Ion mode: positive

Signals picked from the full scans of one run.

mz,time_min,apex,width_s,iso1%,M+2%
628.540,7.48,3.2e3,3,-,-
378.298,7.49,4.9e3,5,-,-
562.422,7.49,4.5e3,3,36,-
310.311,7.49,3.7e3,4,-,-
868.541,7.49,3.3e3,10,-,-
149.082,7.49,4.5e3,31,-,-
679.416,7.49,3.9e3,2,46,-
321.212,7.51,1.5e4,3,-,-
280.096,7.51,6.9e3,12,-,-
241.883,7.51,6.9e3,2,-,-
319.195,7.51,6.8e3,2,-,-
151.034,7.51,6.0e3,1,-,-
132.054,7.51,3.3e3,2,-,-
256.263,7.52,1.4e4,4,-,-
400.304,7.52,4.3e3,4,-,-
735.583,7.52,3.3e3,16,-,-
893.553,7.52,4.2e3,10,39,-
182.962,7.53,4.3e3,93,-,-
403.282,7.53,3.2e3,2,-,-
343.286,7.54,1.9e4,25,-,-
255.232,7.54,5.1e3,3,-,-
381.299,7.54,4.5e3,3,38,-
385.345,7.54,4.0e3,3,-,-
731.539,7.54,3.3e3,3,-,-
311.151,7.54,1.4e4,3,26,43
352.177,7.54,1.4e4,3,21,42
219.210,7.54,1.4e4,3,-,-
370.277,7.54,6.6e3,5,-,-
318.226,7.54,4.9e3,2,-,-
293.177,7.55,4.3e3,3,-,-
575.498,7.55,3.2e3,2,-,-
735.671,7.56,1.8e4,2,-,-
796.542,7.56,9.5e3,2,35,-
742.775,7.56,9.2e3,1,-,-
804.395,7.56,8.8e3,2,37,-
360.208,7.56,6.9e3,3,59,-
755.489,7.56,4.4e3,2,-,-
721.185,7.56,1.8e4,2,-,-
377.184,7.56,1.7e4,3,43,-
159.077,7.56,1.4e4,2,-,-
473.416,7.56,1.4e4,2,-,-
753.361,7.56,8.3e3,2,43,47
378.183,7.56,7.7e3,3,42,-
529.253,7.56,7.0e3,3,27,-
585.315,7.56,3.5e3,3,-,-
703.449,7.56,3.5e3,3,42,-
325.138,7.57,7.6e3,3,-,-
484.438,7.57,6.2e3,2,31,-
510.450,7.58,7.6e3,3,31,-
264.268,7.58,3.3e3,12,-,-
669.416,7.58,1.5e4,4,37,11
627.532,7.58,8.4e3,60,-,-
411.179,7.58,7.8e3,4,27,-
717.683,7.58,4.6e3,2,-,-
177.164,7.58,3.9e3,3,-,-
209.154,7.58,3.7e3,3,-,-
358.164,7.58,3.4e3,2,-,-
327.216,7.59,2.2e4,4,30,14
733.379,7.59,2.0e4,3,38,-
235.169,7.59,1.9e4,3,-,-
118.066,7.59,1.9e4,201,-,-
259.170,7.59,1.5e4,3,-,-
812.608,7.59,1.4e4,45,26,-
359.166,7.59,1.2e4,3,-,-
850.551,7.59,1.1e4,3,-,-
207.137,7.59,9.7e3,3,-,-
687.386,7.59,8.9e3,3,44,47
605.549,7.59,8.6e3,59,-,-
789.621,7.59,8.2e3,48,-,-
703.843,7.59,6.9e3,3,-,-
876.571,7.59,5.5e3,3,-,-
128.062,7.59,5.2e3,3,-,-
728.580,7.59,5.0e3,3,-,-
755.534,7.59,4.9e3,3,-,-
745.594,7.59,4.8e3,11,-,-
223.170,7.59,4.8e3,3,-,-
203.179,7.59,4.7e3,3,-,-
747.597,7.59,4.5e3,48,-,-
769.574,7.59,4.5e3,2,-,-
115.053,7.59,4.2e3,3,-,-
836.601,7.59,4.0e3,3,-,-
131.084,7.59,4.0e3,3,-,-
249.185,7.59,4.0e3,3,-,-
594.484,7.59,3.9e3,19,36,-
808.871,7.59,3.8e3,3,-,-
731.526,7.59,3.8e3,4,-,-
575.504,7.59,3.6e3,3,-,-
855.566,7.59,3.4e3,4,-,-
604.536,7.59,3.3e3,53,-,-
135.117,7.59,3.3e3,4,-,-
720.557,7.59,3.3e3,6,-,-
121.101,7.59,3.2e3,3,-,-
191.179,7.59,3.2e3,3,-,-
346.271,7.59,3.2e3,3,-,-
730.536,7.59,1.6e4,42,25,-
271.279,7.59,5.8e3,3,-,-
365.164,7.59,5.7e3,2,-,-
245.227,7.59,5.0e3,3,-,-
633.515,7.59,4.6e3,3,44,-
872.539,7.59,4.3e3,3,-,-
417.197,7.59,3.7e3,4,-,-
328.215,7.60,6.3e3,3,-,-
772.610,7.60,3.8e3,18,47,-
628.535,7.60,3.6e3,34,-,-
480.342,7.61,3.4e3,3,-,-
425.287,7.62,1.1e4,3,-,-
415.233,7.62,4.2e3,3,32,-
406.267,7.63,4.5e3,3,-,-
142.983,7.63,3.7e3,5,-,-
149.082,7.64,4.5e3,5,-,-
166.103,7.64,3.4e3,9,-,-
437.195,7.65,5.1e3,19,27,-
174.127,7.65,4.7e3,3,-,-
709.490,7.65,3.8e3,8,-,-
166.107,7.65,3.5e3,3,-,-
343.286,7.66,2.0e4,25,43,-
369.210,7.66,1.0e4,2,-,-
387.181,7.66,1.5e4,4,25,35
247.167,7.66,3.4e3,3,-,-
197.173,7.67,2.1e4,81,-,-
375.226,7.67,1.2e4,3,-,-
718.572,7.67,4.6e3,7,74,-
709.497,7.67,3.9e3,2,-,-
606.554,7.67,3.2e3,30,-,-
583.324,7.67,5.7e3,12,-,-
410.762,7.67,3.9e3,49,-,-
577.519,7.68,6.8e3,57,61,19
259.242,7.68,4.0e3,3,-,-
896.531,7.68,3.8e3,3,38,-
808.871,7.69,1.4e4,2,-,-
741.531,7.69,1.3e4,32,68,20
876.568,7.69,1.3e4,3,46,21
361.233,7.69,1.2e4,46,-,-
335.164,7.69,1.2e4,4,21,-
725.830,7.69,1.2e4,2,-,-
546.485,7.69,1.1e4,9,40,-
413.269,7.69,1.1e4,39,24,-
666.479,7.69,1.0e4,6,-,-
794.574,7.69,1.0e4,4,32,-
856.576,7.69,9.7e3,3,42,26
824.552,7.69,9.2e3,31,-,-
603.533,7.69,9.1e3,59,-,-
723.495,7.69,8.9e3,4,-,-
494.316,7.69,7.7e3,42,-,-
344.241,7.69,7.4e3,3,30,18
639.388,7.69,6.8e3,3,35,59
360.221,7.69,6.3e3,3,-,-
175.148,7.69,6.0e3,3,-,-
707.373,7.69,6.0e3,3,-,-
341.304,7.69,5.9e3,15,23,-
341.161,7.69,5.7e3,4,-,-
783.071,7.69,5.6e3,2,-,-
393.196,7.69,5.6e3,3,-,-
713.442,7.69,5.2e3,30,-,-
189.164,7.69,5.1e3,3,-,-
193.158,7.69,4.8e3,3,-,-
818.596,7.69,4.6e3,33,36,-
207.173,7.69,4.6e3,3,-,-
783.854,7.69,4.5e3,2,-,-
764.531,7.69,4.3e3,28,-,-
179.142,7.69,4.2e3,3,-,-
147.116,7.69,4.1e3,3,-,-
149.131,7.69,4.1e3,1,-,-
303.217,7.69,3.9e3,3,-,-
601.517,7.69,3.9e3,27,38,-
575.500,7.69,3.6e3,7,-,-
844.524,7.69,3.4e3,27,-,-
860.612,7.69,3.2e3,3,44,-
325.211,7.69,1.7e4,3,19,-
872.535,7.69,1.6e4,3,35,21
804.839,7.69,1.5e4,2,-,-
854.562,7.69,1.3e4,3,42,-
790.554,7.69,1.0e4,25,33,-
749.525,7.69,9.3e3,36,-,-
793.553,7.69,9.2e3,3,-,-
846.529,7.69,6.5e3,4,34,100
745.478,7.69,6.4e3,3,-,-
161.132,7.69,5.3e3,3,-,-
816.582,7.69,4.7e3,3,-,-
898.548,7.69,4.5e3,3,35,-
383.278,7.69,4.3e3,30,-,-
163.147,7.69,4.3e3,3,-,-
774.542,7.69,4.2e3,26,-,-
629.546,7.69,3.2e3,8,-,-
855.564,7.70,5.0e3,3,-,-
802.517,7.70,4.9e3,4,39,-
626.393,7.70,4.8e3,28,-,-
410.761,7.70,3.7e3,22,-,-
625.516,7.70,3.6e3,28,-,-
623.314,7.70,9.5e3,14,-,-
538.342,7.70,6.8e3,35,-,-
774.536,7.70,4.0e3,3,-,-
565.313,7.70,3.5e3,14,-,-
362.244,7.70,3.4e3,4,-,-
236.073,7.71,3.5e3,7,-,-
359.240,7.71,4.5e3,7,-,-
357.299,7.72,1.6e4,3,-,-
199.188,7.72,8.4e3,91,-,-
358.307,7.72,3.5e3,3,-,-
429.295,7.72,4.1e3,4,-,-
718.556,7.73,4.6e3,3,-,-
722.505,7.73,3.5e3,18,-,-
401.281,7.73,3.3e3,7,-,-
415.234,7.73,7.5e3,3,-,-
185.115,7.73,7.5e3,71,-,-
353.266,7.73,7.2e3,3,-,-
236.070,7.73,4.0e3,4,-,-
731.525,7.73,3.9e3,26,-,-
716.547,7.73,3.7e3,3,-,-
719.575,7.73,3.5e3,10,-,-
399.257,7.73,3.3e3,3,-,-
578.416,7.74,3.4e3,2,-,-
445.329,7.75,3.5e3,3,-,-
672.525,7.76,5.4e3,3,32,-
444.455,7.77,3.4e3,3,-,-
865.511,7.77,3.4e3,7,-,-
628.502,7.78,6.9e3,2,-,-
510.354,7.78,5.0e3,3,23,-
236.073,7.78,4.4e3,2,-,-
769.567,7.78,3.6e3,3,-,-
770.568,7.79,6.7e3,3,-,-
445.335,7.79,4.3e3,23,-,-
210.127,7.79,8.9e3,3,16,-
709.492,7.79,4.0e3,18,-,-
584.474,7.80,8.4e3,3,33,-
217.104,7.80,6.7e3,15,-,-
516.389,7.80,3.3e3,4,-,-
552.401,7.80,1.1e4,3,30,-
574.385,7.80,5.9e3,3,-,-
189.113,7.80,3.3e3,73,-,-
427.304,7.81,6.5e3,73,-,-
279.092,7.81,2.1e4,55,-,-
331.262,7.81,1.0e4,2,23,-
391.342,7.81,6.6e3,6,-,-
413.531,7.81,4.9e3,2,-,-
359.237,7.81,4.9e3,5,22,-
429.301,7.81,3.8e3,3,28,-
362.237,7.81,3.5e3,28,-,-
589.425,7.81,3.3e3,3,58,-
391.340,7.82,7.1e3,2,25,-
375.226,7.82,5.2e3,3,-,-
512.501,7.82,2.3e4,3,32,-
540.446,7.82,9.7e3,3,29,-
545.403,7.82,3.9e3,3,-,-
337.105,7.82,3.4e3,27,-,-
265.253,7.83,1.6e4,3,22,-
379.282,7.83,1.5e4,3,22,-
247.241,7.83,5.9e3,1,22,-
441.252,7.83,5.2e3,3,-,-
536.370,7.83,3.5e3,3,-,-
91.008,7.83,3.5e3,25,-,-
813.615,7.83,3.4e3,5,-,-
69.994,7.84,4.4e3,24,-,-
748.525,7.84,1.7e4,41,-,-
496.421,7.84,7.3e3,3,29,-
501.376,7.84,6.8e3,3,33,-
763.603,7.84,4.1e3,43,-,-
578.417,7.85,7.3e3,5,23,-
345.210,7.85,5.5e3,3,-,-
236.070,7.85,4.6e3,3,-,-
793.556,7.85,4.1e3,9,-,-
99.513,7.85,1.4e4,24,-,-
351.227,7.85,1.0e4,3,17,-
289.254,7.85,7.4e3,2,25,-
457.349,7.86,8.9e3,3,26,-
452.394,7.86,3.8e3,4,-,-
769.565,7.86,3.7e3,3,-,-
770.577,7.87,7.1e3,6,-,-
371.099,7.87,9.0e3,2,33,24
355.067,7.87,7.3e3,2,32,-
539.344,7.87,6.6e3,4,-,-
220.023,7.87,3.4e3,6,-,-
559.130,7.88,1.6e4,3,43,31
165.990,7.88,1.1e4,90,-,-
539.350,7.88,6.3e3,3,-,-
167.987,7.88,4.7e3,26,-,-
718.554,7.88,6.3e3,10,-,-
865.514,7.88,3.8e3,22,-,-
718.541,7.89,6.1e3,4,-,-
100.510,7.89,5.9e3,23,-,-
369.297,7.89,3.3e3,3,-,-
798.538,7.89,1.5e4,34,-,-
142.988,7.89,6.2e3,27,-,-
774.541,7.89,4.1e3,20,-,-
915.544,7.89,4.0e3,30,-,-
218.151,7.89,3.3e3,9,-,-
98.961,7.90,1.8e4,24,-,-
359.238,7.90,5.4e3,4,-,-
894.558,7.90,3.3e3,27,-,-
863.507,7.90,3.2e3,30,68,-
91.505,7.90,1.6e4,25,-,-
140.996,7.90,1.5e4,35,-,-
770.499,7.90,7.9e3,10,-,-
813.634,7.90,3.5e3,4,-,-
217.104,7.91,7.0e3,6,-,-
867.540,7.91,1.5e4,32,43,-
893.555,7.92,7.8e3,34,-,-
236.070,7.92,5.4e3,2,-,-
284.910,7.92,3.3e3,51,-,-
489.361,7.92,8.0e3,76,-,-
478.327,7.92,7.4e3,12,26,-
329.270,7.92,3.7e3,18,-,-
163.098,7.92,3.3e3,25,-,-
428.335,7.93,6.7e3,21,-,-
719.560,7.93,3.4e3,5,-,-
820.523,7.93,1.9e4,27,-,-
100.956,7.93,7.5e3,24,-,-
186.981,7.93,6.9e3,32,-,-
565.365,7.93,4.4e3,3,-,-
825.480,7.93,4.4e3,33,-,-
769.552,7.93,3.3e3,2,-,-
889.525,7.94,1.7e4,26,-,-
750.535,7.94,6.2e3,39,-,-
882.491,7.94,4.3e3,29,-,-
891.534,7.94,3.3e3,26,42,-
796.516,7.94,5.2e3,55,44,-
328.320,7.94,4.6e3,3,-,-
799.542,7.94,4.2e3,17,-,-
471.332,7.94,3.8e3,24,-,-
625.519,7.94,3.6e3,14,-,-
753.533,7.95,4.2e3,3,-,-
184.985,7.95,1.7e4,32,-,-
890.528,7.95,7.6e3,27,-,-
261.130,7.95,6.6e3,83,-,-
472.363,7.95,5.7e3,21,-,-
145.954,7.96,4.2e3,29,-,-
247.167,7.97,3.4e3,8,-,-
516.344,7.98,1.1e4,4,25,-
280.095,7.98,3.8e3,6,-,-
821.527,7.99,7.9e3,27,-,-
217.107,7.99,6.7e3,4,-,-
667.561,7.99,5.7e3,4,39,-
166.104,7.99,5.4e3,27,-,-
143.959,7.99,9.8e3,26,-,-
332.334,8.01,1.7e4,3,-,-
393.212,8.01,1.0e4,2,-,-
280.096,8.01,6.8e3,6,-,-
382.317,8.01,4.5e3,2,-,-
389.197,8.01,1.4e4,2,21,38
377.243,8.01,1.1e4,3,25,-
851.557,8.01,4.3e3,4,-,-
772.611,8.01,3.9e3,27,-,-
709.489,8.01,3.7e3,7,-,-
720.577,8.01,3.3e3,35,-,-
520.375,8.02,1.5e4,4,25,-
760.866,8.02,1.3e4,35,-,-
770.572,8.02,8.0e3,2,-,-
718.546,8.02,7.5e3,10,-,-
334.278,8.02,6.4e3,2,-,-
111.020,8.02,5.4e3,31,-,-
542.358,8.02,4.9e3,4,31,-
400.304,8.02,4.7e3,56,-,-
753.533,8.02,4.2e3,4,-,-
184.073,8.02,2.2e4,53,-,-
746.594,8.02,1.2e4,48,-,-
735.585,8.02,5.9e3,40,-,-
496.375,8.02,5.8e3,4,-,-
518.357,8.02,3.2e3,4,-,-
719.576,8.03,3.2e3,9,-,-
904.474,8.03,4.7e3,28,-,-
422.300,8.03,4.1e3,6,-,-
769.551,8.04,3.3e3,3,-,-
560.409,8.04,5.8e3,7,-,-
445.333,8.04,4.2e3,36,-,-
538.425,8.05,7.3e3,2,28,-
279.092,8.06,2.1e4,34,-,-
540.533,8.06,1.7e4,3,33,-
905.483,8.06,3.7e3,28,-,-
247.167,8.06,3.2e3,5,-,-
236.073,8.07,5.3e3,3,-,-
706.589,8.07,1.1e4,47,27,-
564.437,8.08,6.8e3,4,31,-
625.522,8.08,3.3e3,5,51,-
753.525,8.08,5.2e3,5,-,-
764.530,8.08,3.7e3,6,-,-
586.418,8.08,3.6e3,4,49,-
740.528,8.09,1.2e4,12,-,-
770.499,8.09,9.4e3,5,-,-
713.444,8.09,5.5e3,15,-,-
772.500,8.09,3.3e3,2,45,-
718.554,8.10,5.3e3,4,-,-
450.291,8.11,7.5e3,78,-,-
771.499,8.11,5.6e3,34,-,-
696.524,8.11,4.4e3,3,-,-
248.055,8.11,3.3e3,21,-,-
194.153,8.12,1.6e4,139,-,-
158.153,8.12,3.3e3,65,-,-
199.187,8.13,8.2e3,29,-,-
652.496,8.13,5.4e3,3,32,-
657.454,8.13,5.1e3,3,32,-
546.393,8.13,3.6e3,6,37,-
339.286,8.14,9.4e3,3,21,-
728.578,8.14,1.1e4,23,-,-
846.530,8.14,4.4e3,5,-,-
670.421,8.14,4.1e3,27,-,-
872.536,8.15,1.9e4,7,41,19
625.391,8.15,1.9e4,44,32,-
850.552,8.15,1.8e4,7,37,17
265.253,8.15,1.6e4,3,21,-
792.566,8.15,1.5e4,14,-,-
